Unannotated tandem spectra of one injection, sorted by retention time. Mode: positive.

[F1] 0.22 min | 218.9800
    (84.960, 2.11)
    (116.988, 0.86)
    (134.999, 3.16)
    (153.009, 1.10)
    (162.994, 3.97)
    (172.978, 3.88)
    (182.961, 1.22)
    (190.988, 22.07)
    (191.989, 2.62)
    (200.973, 19.49)
    (201.974, 2.50)
    (218.984, 100.00)

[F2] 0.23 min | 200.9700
    (84.960, 12.18)
    (116.988, 7.17)
    (134.999, 24.04)
    (144.983, 4.69)
    (153.009, 7.94)
    (162.994, 26.76)
    (172.978, 16.09)
    (190.988, 100.00)
    (191.989, 9.70)
    (200.973, 26.17)

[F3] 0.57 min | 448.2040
    (70.065, 10.73)
    (72.081, 14.16)
    (84.081, 7.53)
    (86.096, 5.98)
    (127.086, 23.40)
    (169.097, 22.56)
    (183.112, 7.87)
    (201.069, 7.31)
    (261.182, 6.14)
    (279.277, 7.19)
    (306.133, 5.86)
    (323.157, 8.36)
    (448.205, 100.00)

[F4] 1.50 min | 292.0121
    (71.928, 6.17)
    (111.028, 7.32)
    (188.071, 10.69)
    (236.022, 7.34)
    (264.018, 41.14)
    (282.028, 100.00)

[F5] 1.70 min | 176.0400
    (56.965, 20.46)
    (80.965, 8.62)
    (101.029, 8.37)
    (133.014, 20.87)
    (142.019, 100.00)
    (144.021, 10.21)
    (146.060, 50.98)
    (151.880, 9.00)
    (153.026, 44.85)
    (167.797, 10.35)

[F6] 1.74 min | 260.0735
    (84.081, 4.27)
    (120.044, 6.34)
    (126.955, 4.32)
    (141.066, 10.64)
    (260.074, 100.00)

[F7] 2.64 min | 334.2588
    (70.065, 5.63)
    (70.902, 5.40)
    (72.081, 7.75)
    (84.081, 9.16)
    (136.062, 6.88)
    (215.128, 7.18)
    (252.153, 6.57)
    (317.113, 7.99)
    (334.258, 100.00)

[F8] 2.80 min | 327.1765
    (55.055, 5.12)
    (67.055, 5.75)
    (70.066, 10.20)
    (84.081, 15.21)
    (101.060, 8.39)
    (110.072, 8.23)
    (149.028, 7.51)
    (201.898, 6.56)
    (287.117, 7.72)
    (298.198, 6.85)
    (310.202, 7.15)
    (327.179, 100.00)

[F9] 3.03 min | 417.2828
    (55.891, 4.13)
    (66.033, 4.24)
    (70.066, 6.62)
    (72.081, 6.10)
    (72.975, 4.22)
    (84.081, 7.37)
    (86.097, 6.02)
    (120.004, 4.38)
    (124.009, 5.08)
    (273.123, 6.46)
    (417.281, 100.00)

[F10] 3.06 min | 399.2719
    (72.081, 3.43)
    (84.081, 4.39)
    (381.187, 6.18)
    (399.272, 100.00)

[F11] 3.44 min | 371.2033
    (66.986, 2.35)
    (81.070, 3.38)
    (84.081, 3.36)
    (86.096, 4.07)
    (132.064, 2.98)
    (133.100, 3.51)
    (135.118, 2.87)
    (141.931, 3.07)
    (371.202, 100.00)

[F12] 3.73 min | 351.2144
    (83.085, 3.63)
    (84.081, 5.73)
    (88.932, 3.58)
    (93.070, 4.46)
    (107.086, 4.56)
    (130.115, 3.75)
    (148.894, 3.43)
    (149.097, 4.75)
    (172.038, 4.51)
    (290.211, 4.97)
    (315.196, 3.63)
    (333.206, 8.81)
    (351.214, 100.00)

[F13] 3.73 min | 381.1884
    (73.983, 4.04)
    (84.080, 4.46)
    (301.152, 8.43)
    (363.180, 6.16)
    (381.186, 100.00)

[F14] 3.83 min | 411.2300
    (89.107, 3.81)
    (145.028, 23.35)
    (147.044, 31.49)
    (177.055, 100.00)
    (218.117, 3.89)
    (235.145, 21.01)
    (265.153, 16.19)
    (333.204, 3.41)
    (393.228, 7.98)
    (411.236, 51.12)

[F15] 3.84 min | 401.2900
    (74.061, 6.48)
    (84.081, 4.70)
    (91.938, 3.80)
    (107.050, 5.51)
    (131.998, 3.82)
    (136.893, 4.51)
    (157.886, 4.14)
    (158.003, 3.88)
    (167.070, 6.10)
    (173.059, 3.91)
    (217.087, 6.51)
    (238.204, 4.19)
    (262.984, 5.11)
    (401.291, 100.00)

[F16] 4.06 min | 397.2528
    (61.907, 54.76)
    (81.070, 74.39)
    (93.101, 54.59)
    (95.086, 75.41)
    (105.070, 58.81)
    (107.085, 60.00)
    (121.992, 63.91)
    (135.117, 62.10)
    (145.102, 75.35)
    (152.126, 71.78)
    (271.033, 58.36)
    (353.262, 69.12)
    (379.246, 100.00)

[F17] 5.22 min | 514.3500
    (73.947, 2.45)
    (85.920, 2.71)
    (98.093, 2.30)
    (133.142, 2.93)
    (135.171, 2.53)
    (204.900, 2.78)
    (352.027, 2.89)
    (484.341, 3.80)
    (514.353, 100.00)

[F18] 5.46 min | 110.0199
    (67.055, 13.22)
    (72.937, 6.49)
    (77.999, 18.85)
    (81.070, 3.28)
    (87.004, 100.00)
    (90.947, 3.81)
    (96.009, 6.30)

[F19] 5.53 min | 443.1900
    (69.070, 19.12)
    (76.027, 12.78)
    (81.070, 15.14)
    (93.070, 13.75)
    (95.086, 22.33)
    (109.101, 29.27)
    (131.085, 20.61)
    (147.117, 27.17)
    (149.096, 33.13)
    (149.134, 17.14)
    (151.075, 22.01)
    (159.117, 18.65)
    (443.187, 100.00)

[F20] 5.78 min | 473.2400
    (80.948, 100.00)
    (82.945, 11.90)
    (409.308, 3.85)
    (435.246, 3.56)
    (437.263, 16.38)
    (473.239, 8.48)

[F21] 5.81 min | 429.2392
    (63.027, 1.54)
    (81.070, 2.55)
    (83.064, 1.78)
    (88.014, 1.79)
    (95.086, 3.32)
    (107.085, 3.46)
    (133.101, 1.95)
    (140.950, 1.97)
    (188.888, 1.89)
    (203.818, 1.95)
    (371.379, 2.05)
    (411.218, 3.57)
    (429.235, 100.00)

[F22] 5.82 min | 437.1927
    (64.094, 2.07)
    (70.067, 1.82)
    (95.086, 3.70)
    (107.085, 3.03)
    (109.101, 2.37)
    (119.085, 4.02)
    (121.101, 2.72)
    (147.116, 3.29)
    (149.132, 2.49)
    (159.117, 3.14)
    (167.159, 2.02)
    (167.906, 2.03)
    (171.115, 1.92)
    (173.133, 3.28)
    (185.133, 1.80)
    (188.920, 1.87)
    (189.164, 2.20)
    (201.163, 2.58)
    (256.135, 1.75)
    (278.092, 2.27)
    (303.120, 3.82)
    (437.194, 100.00)

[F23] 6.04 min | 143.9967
    (62.929, 17.80)
    (84.960, 71.88)
    (88.023, 3.06)
    (97.008, 10.39)
    (102.970, 9.31)
    (103.955, 3.92)
    (120.024, 15.38)
    (120.965, 10.66)
    (121.966, 100.00)
    (122.019, 73.83)

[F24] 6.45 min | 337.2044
    (63.929, 1.52)
    (93.889, 1.53)
    (319.194, 23.88)
    (337.205, 100.00)

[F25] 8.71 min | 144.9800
    (62.929, 21.15)
    (103.955, 10.60)
    (121.966, 100.00)
    (144.982, 3.66)

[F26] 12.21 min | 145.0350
    (62.929, 5.63)
    (84.960, 11.91)
    (97.008, 7.96)
    (104.009, 3.31)
    (121.966, 29.32)
    (122.019, 100.00)

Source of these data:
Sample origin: Mus musculus
Acquired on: Q Exactive
Extract: methanol-water (1:1)
Sleep: sleep deprivation
Strain: C57BL/6N
Method: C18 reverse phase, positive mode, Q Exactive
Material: stool
Time: surgery
Latitude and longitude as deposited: 42.06 N, 87.67 W
Treatment: BBS (control)
Project: ONR Primary - Stool
